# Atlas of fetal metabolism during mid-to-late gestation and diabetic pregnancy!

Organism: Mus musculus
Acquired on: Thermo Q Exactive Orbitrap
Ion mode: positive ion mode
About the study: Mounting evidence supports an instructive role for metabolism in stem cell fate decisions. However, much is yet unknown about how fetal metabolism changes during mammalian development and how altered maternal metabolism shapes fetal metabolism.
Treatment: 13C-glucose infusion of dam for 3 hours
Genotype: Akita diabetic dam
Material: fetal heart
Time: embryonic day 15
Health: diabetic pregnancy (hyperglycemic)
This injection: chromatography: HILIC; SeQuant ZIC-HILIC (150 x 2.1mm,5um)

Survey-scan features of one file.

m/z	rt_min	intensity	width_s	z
134.0448	13.54	3.6e3	21	-
193.0947	13.60	5.5e4	267	1
209.0688	13.60	3.1e4	146	-
197.0086	13.60	1.3e4	182	-
202.0685	13.60	1.1e4	163	-
252.0486	13.60	5.4e3	149	-
251.0542	13.60	4.9e3	142	-
203.0527	13.60	4.1e3	43	-
242.1575	13.60	4.0e3	89	-
79.0241	13.60	3.9e3	64	-
136.9462	13.60	3.7e3	25	-
253.9667	13.60	3.6e3	32	-
187.9448	13.60	3.4e3	50	-
212.1787	13.66	1.6e4	21	-
239.9638	13.66	9.2e3	176	-
226.1074	13.66	4.6e3	46	-
445.1643	13.66	4.1e3	56	-
298.2736	13.66	3.8e3	28	-
545.9979	13.66	3.5e3	21	-
215.1573	13.72	4.5e3	82	-
268.1035	13.72	4.1e3	67	-
218.9358	13.72	4.1e3	53	-
195.9740	13.78	6.3e3	142	-
197.1534	13.78	3.5e3	21	-
291.0682	13.95	2.9e4	252	-
360.9057	13.95	1.5e4	25	-
373.9445	13.95	7.9e3	159	-
495.8483	13.95	5.0e3	14	-
335.9069	13.95	4.9e3	89	-
199.9899	13.95	4.7e3	103	-
315.1489	13.95	3.4e3	35	-
262.8879	14.01	9.3e4	29	-
274.9589	14.01	8.2e4	29	-
284.8697	14.01	5.1e4	29	-
279.9143	14.01	4.9e4	29	-
212.1759	14.01	2.3e4	64	-
306.8517	14.01	1.8e4	25	-
257.1525	14.01	1.8e4	117	-
325.8961	14.01	1.1e4	32	-
469.0200	14.01	1.0e4	25	-
